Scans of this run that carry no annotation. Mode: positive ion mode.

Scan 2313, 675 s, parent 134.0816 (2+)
70.0660 ... 87.1
71.0500 ... 100.0
74.0244 ... 3.7
74.0609 ... 9.5
77.9381 ... 3.2
82.2430 ... 3.2
88.0764 ... 77.9
116.0710 ... 9.9
132.3598 ... 3.7
134.0815 ... 34.4

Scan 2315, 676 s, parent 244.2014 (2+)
58.0661 ... 0.9
72.0454 ... 2.0
72.0816 ... 2.6
75.7789 ... 1.1
86.0607 ... 1.0
86.3573 ... 1.0
86.4394 ... 0.9
100.0763 ... 22.4
114.0919 ... 29.6
128.1075 ... 2.2
203.0528 ... 22.6
227.1758 ... 3.1
244.2023 ... 100.0

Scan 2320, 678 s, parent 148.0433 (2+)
70.0296 ... 7.9
74.0067 ... 12.3
88.0400 ... 100.0
120.0118 ... 8.5
148.0431 ... 12.7

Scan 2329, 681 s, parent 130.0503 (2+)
56.0504 ... 5.4
83.0607 ... 4.7
84.0452 ... 100.0
84.0645 ... 15.3
84.0814 ... 8.9
130.0502 ... 27.1

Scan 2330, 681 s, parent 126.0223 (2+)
108.0119 ... 43.1
108.9960 ... 2.0
126.0223 ... 100.0

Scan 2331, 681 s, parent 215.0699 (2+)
90.0556 ... 100.0
126.0222 ... 15.8

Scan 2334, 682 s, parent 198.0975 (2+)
61.0294 ... 33.0
70.0662 ... 7.2
70.6946 ... 6.9
73.0294 ... 28.4
75.9672 ... 6.6
77.9420 ... 9.4
79.0770 ... 9.6
85.0291 ... 80.1
86.3627 ... 8.4
86.4230 ... 9.3
90.8039 ... 6.5
91.0397 ... 97.4
97.0291 ... 33.3
107.8804 ... 7.3
127.0396 ... 47.8
145.0497 ... 83.1
152.0377 ... 45.9
163.0605 ... 100.0

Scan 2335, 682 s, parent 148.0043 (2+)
70.0295 ... 6.9
74.0067 ... 12.3
88.0400 ... 100.0
120.0119 ... 8.1

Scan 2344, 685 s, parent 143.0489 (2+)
72.7862 ... 9.3
77.9396 ... 10.0
82.7578 ... 10.8
82.7860 ... 8.7
82.8156 ... 13.6
82.8457 ... 8.9
86.5118 ... 9.0
86.5405 ... 10.5
86.5460 ... 9.4
86.5594 ... 12.7
86.6270 ... 12.2
90.6345 ... 8.5
90.7014 ... 10.3
95.0701 ... 9.8
99.7694 ... 8.6
121.7833 ... 9.8
126.0222 ... 100.0
136.8364 ... 9.8

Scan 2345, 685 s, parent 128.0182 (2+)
58.9336 ... 1.9
64.4142 ... 1.8
72.9619 ... 1.6
72.9673 ... 1.8
76.0502 ... 1.7
76.1074 ... 1.5
79.3930 ... 2.0
79.4486 ... 1.8
79.4539 ... 1.8
82.0660 ... 19.4
83.0207 ... 1.7
86.3600 ... 1.7
86.7755 ... 2.1
86.8395 ... 2.1
107.8783 ... 1.9
108.0116 ... 2.2
110.0078 ... 42.4
128.0179 ... 100.0

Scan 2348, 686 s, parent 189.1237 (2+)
56.0504 ... 3.6
72.0816 ... 13.5
84.0815 ... 100.0
101.1080 ... 3.7
126.0916 ... 10.5
129.1026 ... 65.9
130.0865 ... 19.2
147.1130 ... 16.0
148.0042 ... 3.3
153.1021 ... 5.6
154.0865 ... 7.1
171.1128 ... 10.7
172.0970 ... 30.7
189.1237 ... 79.2

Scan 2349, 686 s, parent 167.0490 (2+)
108.0119 ... 10.9
126.0223 ... 100.0

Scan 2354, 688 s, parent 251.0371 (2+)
108.0120 ... 5.4
126.0223 ... 100.0

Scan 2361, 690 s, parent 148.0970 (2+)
70.0295 ... 7.4
71.0137 ... 6.2
71.0500 ... 27.0
74.0067 ... 9.0
84.0452 ... 31.9
85.0485 ... 10.8
88.0401 ... 100.0
89.0242 ... 15.1
95.0500 ... 4.7
102.0558 ... 10.2
112.0762 ... 7.6
113.0602 ... 26.4
120.0119 ... 7.8
130.0503 ... 9.9
130.0866 ... 11.2
131.0538 ... 12.7
131.0703 ... 11.9
148.0970 ... 46.1

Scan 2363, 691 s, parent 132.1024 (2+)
68.0503 ... 27.4
69.0706 ... 9.8
72.0453 ... 48.8
75.1874 ... 3.0
75.2107 ... 3.5
78.4687 ... 3.4
78.5145 ... 3.5
84.0452 ... 3.6
85.0290 ... 10.8
85.9226 ... 3.4
86.0608 ... 100.0
86.0972 ... 84.1
90.0555 ... 18.3
94.1794 ... 3.7
96.2248 ... 3.9
114.0554 ... 15.1
114.0920 ... 12.8
132.1020 ... 19.6

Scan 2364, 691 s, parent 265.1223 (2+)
90.0556 ... 13.5
91.0590 ... 5.2
132.0770 ... 37.7
133.0812 ... 25.6
265.1222 ... 100.0

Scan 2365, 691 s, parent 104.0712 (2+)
58.0661 ... 100.0
63.8468 ... 4.8
69.0343 ... 20.7
72.6064 ... 4.8
72.6115 ... 5.9
75.7362 ... 4.9
77.9425 ... 7.0
79.0616 ... 5.8
79.0808 ... 6.8
79.0861 ... 8.1
86.0607 ... 41.6
87.0448 ... 90.9
94.9643 ... 4.9
96.2260 ... 5.5
104.0708 ... 9.7
107.8764 ... 6.6
112.1128 ... 4.8
121.7873 ... 5.2

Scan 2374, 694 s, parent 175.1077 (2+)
56.0504 ... 19.8
68.0503 ... 10.5
70.0660 ... 60.7
71.0500 ... 7.9
83.0611 ... 27.4
84.0451 ... 68.5
102.0556 ... 6.3
111.0557 ... 21.7
112.0761 ... 7.5
115.0870 ... 100.0
116.0709 ... 20.9
129.0661 ... 36.9
130.0502 ... 35.8
139.0869 ... 8.3
157.0610 ... 74.7
157.0973 ... 21.1
158.0813 ... 34.7
175.1074 ... 21.3

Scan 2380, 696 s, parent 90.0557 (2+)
58.9343 ... 5.8
70.0660 ... 8.2
70.2930 ... 6.8
72.0454 ... 10.3
72.0817 ... 100.0
73.0849 ... 19.1
73.2530 ... 6.3
76.3987 ... 6.8
76.4036 ... 6.4
77.9382 ... 6.9
79.7567 ... 6.1
79.8503 ... 6.4
83.3418 ... 6.3
87.1739 ... 7.8
87.2398 ... 5.9
90.0558 ... 99.1
100.5950 ... 6.2
107.8761 ... 7.6

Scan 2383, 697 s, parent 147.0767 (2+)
56.0505 ... 7.1
84.0452 ... 100.0
101.0715 ... 6.6
130.0502 ... 89.4
147.0764 ... 10.0

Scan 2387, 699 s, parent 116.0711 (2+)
70.0660 ... 100.0
116.0710 ... 30.4

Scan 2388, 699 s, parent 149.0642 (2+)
57.0537 ... 4.7
72.1868 ... 3.4
78.5307 ... 3.8
78.6018 ... 4.0
82.1385 ... 3.4
84.0451 ... 24.5
85.0485 ... 100.0
85.8314 ... 3.8
102.0558 ... 11.3
103.0590 ... 28.4
131.0537 ... 45.7
149.0644 ... 16.4

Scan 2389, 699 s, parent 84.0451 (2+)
54.1250 ... 1.6
55.2335 ... 1.3
56.0504 ... 39.8
58.9333 ... 1.6
71.9904 ... 1.3
75.1003 ... 1.4
77.9371 ... 1.5
78.3615 ... 1.6
78.3858 ... 1.6
78.4173 ... 1.6
81.8795 ... 2.1
81.9056 ... 1.8
84.0451 ... 100.0
85.6285 ... 1.4
85.6397 ... 1.7
85.7094 ... 1.5
85.7306 ... 1.3
94.0428 ... 1.5

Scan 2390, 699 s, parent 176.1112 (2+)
56.0505 ... 8.5
57.0537 ... 9.3
70.0660 ... 53.4
71.0693 ... 62.7
84.0451 ... 21.8
84.0646 ... 15.9
85.0484 ... 37.5
112.0593 ... 14.1
115.0870 ... 40.7
116.0907 ... 100.0
117.0746 ... 21.4
130.0700 ... 20.5
131.0538 ... 19.2
140.0905 ... 12.7
158.0649 ... 48.7
158.1008 ... 35.9
159.0849 ... 48.9
176.1133 ... 25.6

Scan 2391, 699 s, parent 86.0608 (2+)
68.0503 ... 5.6
69.0343 ... 100.0
86.0608 ... 56.3

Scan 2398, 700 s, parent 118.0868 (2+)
55.0552 ... 66.9
56.0503 ... 29.3
59.0501 ... 11.6
72.0816 ... 97.3
79.1167 ... 3.2
79.2665 ... 3.3
82.6983 ... 3.5
83.0502 ... 18.6
100.0761 ... 36.4
101.0603 ... 100.0
107.8769 ... 3.0
118.0870 ... 22.0

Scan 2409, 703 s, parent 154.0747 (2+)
60.0575 ... 10.0
89.0556 ... 100.0
107.0660 ... 30.2
113.0004 ... 4.0
136.0639 ... 34.6
154.0744 ... 14.8

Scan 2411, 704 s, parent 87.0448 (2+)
64.4136 ... 0.5
69.0343 ... 1.6
70.0377 ... 8.7
72.6723 ... 0.5
75.8022 ... 0.5
87.0448 ... 100.0

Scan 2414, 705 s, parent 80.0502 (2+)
53.0395 ... 1.6
80.0503 ... 100.0

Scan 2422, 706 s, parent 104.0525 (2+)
69.0344 ... 29.2
86.0608 ... 26.0
87.0448 ... 100.0

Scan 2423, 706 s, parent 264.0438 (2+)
90.0557 ... 17.2
132.0770 ... 100.0

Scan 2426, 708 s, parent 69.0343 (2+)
53.0033 ... 4.0
58.9378 ... 1.5
69.0344 ... 100.0
72.5751 ... 1.1
75.7221 ... 1.3
75.7385 ... 1.0
75.7589 ... 1.2
77.9452 ... 1.1
79.0364 ... 1.4
79.0456 ... 1.1
79.0516 ... 1.3
79.0633 ... 1.1
79.1463 ... 1.2
82.5997 ... 1.4
82.6183 ... 1.0
82.7014 ... 1.3
86.3985 ... 1.3
86.5072 ... 1.2

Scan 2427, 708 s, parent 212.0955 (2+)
58.0660 ... 4.9
59.0500 ... 1.0
70.0658 ... 0.5
72.0815 ... 3.6
88.0764 ... 3.6
90.0921 ... 3.3
123.0115 ... 3.1
168.0693 ... 1.1
212.0954 ... 100.0

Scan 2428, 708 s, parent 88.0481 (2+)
54.1266 ... 1.2
58.0662 ... 1.3
70.0658 ... 4.2
71.0381 ... 8.4
75.0598 ... 1.3
75.1701 ... 1.3
77.9443 ... 1.3
78.2234 ... 1.4
78.3250 ... 1.4
78.3622 ... 1.2
85.6447 ... 1.3
85.6502 ... 1.4
88.0481 ... 100.0
89.6011 ... 1.3
96.2296 ... 1.4
98.6447 ... 1.3
107.8803 ... 1.2
109.0259 ... 1.4

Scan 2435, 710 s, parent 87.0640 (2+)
69.0346 ... 16.1
70.0376 ... 100.0

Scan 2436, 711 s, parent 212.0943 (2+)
58.0660 ... 4.4
59.0500 ... 0.5
70.0661 ... 1.0
72.0815 ... 3.5
88.0763 ... 3.9
90.0919 ... 2.5
123.0112 ... 3.2
168.0681 ... 1.0
212.0953 ... 100.0

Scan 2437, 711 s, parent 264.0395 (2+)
73.0292 ... 7.9
87.0560 ... 4.2
90.0556 ... 51.0
132.0770 ... 100.0

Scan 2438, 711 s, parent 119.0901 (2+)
55.0552 ... 15.0
56.0503 ... 15.1
56.0585 ... 42.8
57.0538 ... 22.5
59.0502 ... 3.2
60.0535 ... 4.0
73.0850 ... 3.3
78.6489 ... 3.1
84.0532 ... 15.9
101.0605 ... 8.0
101.0796 ... 33.8
102.0636 ... 100.0
119.0899 ... 12.2

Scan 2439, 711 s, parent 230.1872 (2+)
58.0662 ... 2.2
72.0452 ... 3.1
72.0816 ... 2.8
100.0762 ... 51.8
114.0918 ... 4.9
213.1599 ... 3.6
230.1865 ... 100.0

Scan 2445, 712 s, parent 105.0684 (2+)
69.0343 ... 3.0
70.0377 ... 29.0
87.0448 ... 10.1
87.0640 ... 26.2
88.0481 ... 100.0

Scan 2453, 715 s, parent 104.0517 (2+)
69.0344 ... 27.6
86.0608 ... 27.3
87.0448 ... 100.0

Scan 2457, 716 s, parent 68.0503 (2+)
58.9374 ... 0.8
68.0503 ... 100.0
70.2034 ... 0.7
70.2694 ... 0.8
70.2764 ... 0.7
70.2816 ... 0.7
70.6965 ... 0.6
73.1377 ... 0.7
73.1560 ... 1.0
73.1602 ... 0.9
73.2260 ... 1.1
73.2548 ... 0.9
73.2684 ... 0.6
76.3733 ... 0.9
77.9416 ... 0.7
79.7469 ... 0.6
79.7968 ... 0.6
83.4193 ... 0.6

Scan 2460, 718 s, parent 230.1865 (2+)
58.0660 ... 2.0
72.0451 ... 4.3
72.0816 ... 2.9
100.0763 ... 57.0
114.0919 ... 5.0
213.1597 ... 4.5
230.1867 ... 100.0

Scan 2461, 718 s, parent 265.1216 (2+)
73.0293 ... 2.7
74.0327 ... 1.0
90.0556 ... 10.7
91.0589 ... 4.9
132.0771 ... 33.2
133.0813 ... 23.3
265.1224 ... 100.0

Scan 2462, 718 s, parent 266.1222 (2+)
69.0344 ... 6.7
70.0660 ... 5.4
86.0609 ... 5.0
87.0447 ... 8.3
90.0559 ... 4.7
97.0293 ... 3.3
98.0607 ... 7.6
116.0711 ... 4.7
128.0714 ... 3.4
132.0770 ... 12.8
133.0808 ... 3.3
134.0811 ... 5.9
182.0814 ... 11.3
230.1026 ... 13.3
248.1132 ... 100.0
266.1243 ... 92.8

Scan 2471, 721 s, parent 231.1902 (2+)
58.0661 ... 1.3
72.0452 ... 3.0
72.0817 ... 2.0
73.0486 ... 1.4
100.0763 ... 33.8
101.0796 ... 24.0
114.0920 ... 2.5
115.0953 ... 1.7
214.1634 ... 4.2
231.1899 ... 100.0

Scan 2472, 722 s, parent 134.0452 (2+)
74.0244 ... 100.0
88.0400 ... 72.3
116.0343 ... 12.9
134.0453 ... 8.2

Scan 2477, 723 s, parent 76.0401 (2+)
51.2306 ... 1.5
51.5572 ... 1.6
54.1289 ... 2.0
65.3343 ... 1.6
76.0401 ... 100.0
79.1206 ... 1.7
79.1708 ... 1.9
79.3249 ... 2.4
82.7902 ... 1.7
82.9162 ... 1.9
86.6244 ... 1.8
86.9739 ... 1.9

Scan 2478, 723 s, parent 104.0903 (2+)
69.0343 ... 28.0
86.0608 ... 26.7
87.0448 ... 100.0

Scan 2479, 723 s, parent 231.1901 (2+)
58.0661 ... 1.9
72.0453 ... 3.2
72.0816 ... 1.9
100.0763 ... 32.5
101.0797 ... 21.8
114.0919 ... 1.8
115.0948 ... 2.3
214.1630 ... 3.6
231.1899 ... 100.0

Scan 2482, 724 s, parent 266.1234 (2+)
69.0343 ... 5.0
70.0660 ... 5.3
86.0606 ... 4.5
87.0448 ... 8.9
98.0607 ... 8.5
116.0708 ... 4.4
182.0815 ... 13.0
230.1024 ... 13.9
248.1131 ... 100.0
266.1239 ... 54.9

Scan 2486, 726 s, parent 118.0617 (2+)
55.0552 ... 58.2
56.0504 ... 38.8
59.0501 ... 14.5
72.0565 ... 6.0
72.0816 ... 6.8
76.0401 ... 5.5
82.0658 ... 3.9
83.0499 ... 16.6
100.0763 ... 34.7
101.0353 ... 3.2
101.0603 ... 100.0
118.0617 ... 7.1

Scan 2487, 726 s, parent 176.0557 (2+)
55.0188 ... 12.0
70.0659 ... 71.6
73.0293 ... 12.6
76.0401 ... 33.9
84.0451 ... 29.2
100.0397 ... 3.9
101.0239 ... 34.9
112.0398 ... 69.2
113.0714 ... 25.3
115.0870 ... 11.3
116.0708 ... 5.3
130.0504 ... 13.4
140.0343 ... 20.6
158.0449 ... 37.7
159.0765 ... 100.0

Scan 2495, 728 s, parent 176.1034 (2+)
70.0660 ... 65.8
76.0401 ... 7.1
84.0451 ... 6.1
101.0239 ... 6.8
112.0398 ... 15.0
113.0714 ... 27.6
114.0553 ... 4.6
115.0870 ... 10.4
116.0710 ... 6.2
140.0345 ... 4.4
158.0450 ... 8.3
159.0766 ... 100.0
176.1031 ... 8.5

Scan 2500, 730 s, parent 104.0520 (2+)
69.0343 ... 28.6
86.0608 ... 26.6
87.0448 ... 100.0

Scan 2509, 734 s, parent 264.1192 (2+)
73.0292 ... 3.3
90.0557 ... 16.8
132.0770 ... 60.8
264.1193 ... 100.0

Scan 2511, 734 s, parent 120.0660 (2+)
56.0503 ... 25.7
57.0346 ... 17.8
74.0608 ... 57.8
75.1585 ... 3.8
78.5012 ... 4.5
78.5248 ... 5.0
82.0542 ... 3.6
85.0290 ... 20.0
85.7540 ... 3.8
85.7831 ... 4.2
85.8202 ... 3.6
85.8440 ... 4.2
89.7567 ... 3.6
102.0557 ... 13.4
103.0394 ... 100.0
107.8797 ... 4.3
120.0658 ... 34.6
131.9070 ... 3.9

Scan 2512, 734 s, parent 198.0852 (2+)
75.8136 ... 1.1
79.1445 ... 0.9
82.7051 ... 0.8
99.6322 ... 0.9
137.0687 ... 2.0
138.0528 ... 27.2
153.0637 ... 27.5
153.3085 ... 1.9
155.0793 ... 11.5
180.0741 ... 0.8
181.0584 ... 25.1
198.0851 ... 100.0

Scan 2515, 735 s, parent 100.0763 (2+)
54.1283 ... 1.6
55.0552 ... 2.6
56.0504 ... 46.9
57.0346 ... 2.2
70.1834 ... 1.9
70.6978 ... 1.5
72.0451 ... 2.2
72.0817 ... 5.8
73.2312 ... 1.5
82.0659 ... 3.0
83.0863 ... 3.0
86.3656 ... 2.1
87.1595 ... 1.7
95.7395 ... 1.6
100.0762 ... 100.0
105.4615 ... 1.7
107.8837 ... 2.0
116.7437 ... 1.7

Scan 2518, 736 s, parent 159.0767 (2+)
70.0660 ... 100.0
86.0607 ... 3.1
113.0714 ... 63.2
114.0554 ... 12.1
115.0870 ... 8.1
116.0709 ... 3.8
159.0766 ... 30.4

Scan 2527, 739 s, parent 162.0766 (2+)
60.0454 ... 5.2
69.0344 ... 6.2
72.0450 ... 4.8
79.0231 ... 4.3
82.5758 ... 5.2
85.0291 ... 12.3
86.3611 ... 5.5
86.3735 ... 5.2
96.0450 ... 100.0
97.0289 ... 22.5
98.0603 ... 5.0
99.7157 ... 5.4
121.7804 ... 4.4
127.0392 ... 6.3
131.4466 ... 4.7
144.0657 ... 73.4
145.0500 ... 12.5
162.0760 ... 54.2

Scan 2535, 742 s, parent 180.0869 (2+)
56.9656 ... 8.7
69.0345 ... 5.8
79.8872 ... 3.1
85.0290 ... 6.1
96.0450 ... 52.4
97.0293 ... 11.7
97.9918 ... 3.4
144.0656 ... 57.1
145.0496 ... 10.3
162.0762 ... 100.0
180.0862 ... 6.6

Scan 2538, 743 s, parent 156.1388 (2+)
55.0552 ... 1.2
57.0708 ... 13.2
70.6999 ... 0.8
72.0816 ... 7.7
77.9477 ... 0.8
79.1099 ... 0.7
79.2149 ... 0.7
82.6791 ... 0.8
82.6851 ... 0.9
83.0610 ... 2.9
85.0656 ... 10.1
86.3695 ... 1.0
93.0458 ... 0.9
95.0601 ... 0.7
102.0918 ... 3.6
110.0717 ... 17.0
114.0917 ... 9.2
156.1385 ... 100.0

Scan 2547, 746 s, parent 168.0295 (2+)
56.0504 ... 2.3
66.0347 ... 3.6
78.0347 ... 1.5
94.0294 ... 23.8
122.0241 ... 4.2
140.0344 ... 47.4
168.0294 ... 100.0

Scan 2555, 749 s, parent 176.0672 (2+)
70.0659 ... 62.9
113.0713 ... 27.8
114.0552 ... 4.7
115.0870 ... 11.1
116.0708 ... 5.3
159.0765 ... 100.0
176.0657 ... 5.5

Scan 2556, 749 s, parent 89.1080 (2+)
72.0453 ... 3.0
72.0816 ... 100.0

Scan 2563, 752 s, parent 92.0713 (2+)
56.0505 ... 5.5
74.0609 ... 100.0
86.3624 ... 4.4
92.0713 ... 44.1
96.2282 ... 3.4

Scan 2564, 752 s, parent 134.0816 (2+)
55.0188 ... 7.4
56.0505 ... 9.6
70.0662 ... 8.2
71.0500 ... 55.0
72.8620 ... 6.7
74.0247 ... 9.0
75.8742 ... 7.0
75.8996 ... 8.3
75.9295 ... 7.4
79.2684 ... 7.0
79.2920 ... 8.2
88.0399 ... 7.9
98.0607 ... 100.0
99.0449 ... 23.3
116.0709 ... 40.7
117.0552 ... 27.6
134.0817 ... 62.4
153.9471 ... 8.5

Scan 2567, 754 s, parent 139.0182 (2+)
56.9658 ... 100.0
69.4857 ... 24.0
72.4538 ... 24.4
72.7493 ... 24.4
75.5680 ... 23.6
77.9427 ... 36.2
78.9572 ... 35.9
79.0182 ... 31.2
79.0839 ... 29.5
79.2096 ... 23.5
82.4240 ... 27.3
82.5831 ... 23.2
82.6402 ... 23.6
90.5808 ... 29.0
96.2268 ... 32.1
107.8807 ... 28.5
132.8162 ... 24.3
136.7356 ... 25.2

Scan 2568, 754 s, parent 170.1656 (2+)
55.0551 ... 2.4
64.4170 ... 1.4
70.6966 ... 1.2
71.0613 ... 8.3
75.9366 ... 1.4
79.2721 ... 1.2
79.2970 ... 1.5
79.4367 ... 1.2
82.7521 ... 1.3
83.0863 ... 1.8
86.5631 ... 1.6
88.0875 ... 7.1
90.7402 ... 1.3
100.1128 ... 1.1
100.1438 ... 1.2
153.0743 ... 4.3
153.9951 ... 1.3
170.1654 ... 100.0

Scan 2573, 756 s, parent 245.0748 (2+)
70.0659 ... 3.8
72.4706 ... 0.6
78.8757 ... 0.6
78.9022 ... 0.8
78.9339 ... 0.8
78.9900 ... 0.7
82.4743 ... 0.7
82.4799 ... 0.8
82.6213 ... 0.7
84.0815 ... 2.7
85.0849 ... 0.9
86.2344 ... 1.0
90.3227 ... 0.8
102.1111 ... 0.7
115.0869 ... 0.7
121.7834 ... 0.7
182.9639 ... 0.6
245.0746 ... 100.0

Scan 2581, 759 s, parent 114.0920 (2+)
68.0503 ... 1.5
69.0707 ... 4.4
75.6842 ... 1.3
75.7062 ... 1.1
75.7288 ... 1.2
78.9686 ... 1.3
79.0061 ... 1.1
79.0297 ... 1.4
79.0551 ... 7.0
79.0594 ... 1.2
82.6009 ... 1.2
86.3110 ... 1.2
86.4004 ... 1.3
86.4488 ... 1.2
96.0814 ... 5.3
97.0657 ... 1.2
107.8856 ... 1.4
114.0918 ... 100.0

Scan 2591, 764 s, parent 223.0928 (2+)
60.0452 ... 11.9
61.0405 ... 100.0
75.5968 ... 3.1
78.9163 ... 3.1
78.9211 ... 3.8
82.4645 ... 3.4
85.0291 ... 9.4
86.2574 ... 3.5
96.0449 ... 15.6
97.0289 ... 8.9
144.0656 ... 23.6
152.0344 ... 3.1
187.0711 ... 6.0

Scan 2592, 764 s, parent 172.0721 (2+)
56.0503 ... 7.4
69.8560 ... 2.9
72.7408 ... 2.9
75.8066 ... 2.9
75.9248 ... 2.4
77.9465 ... 3.7
79.2513 ... 2.8
79.2604 ... 2.4
82.0294 ... 10.0
82.7610 ... 2.5
86.3671 ... 2.9
90.7082 ... 2.4
100.0397 ... 6.9
128.0341 ... 13.5
145.0611 ... 3.8
153.8914 ... 3.8
155.0452 ... 19.5
172.0718 ... 100.0

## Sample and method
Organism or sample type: Homo sapiens
Acquired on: Thermo Q Exactive HF hybrid Orbitrap
Time: infancy
Material: feces
Clinical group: not peanut allergic (tolerant)
Sample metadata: chromatography: HILIC; SeQuant ZIC-pHILIC (150 x 2.1 mm,5um); allergic infant: Tolerant infant
Dataset: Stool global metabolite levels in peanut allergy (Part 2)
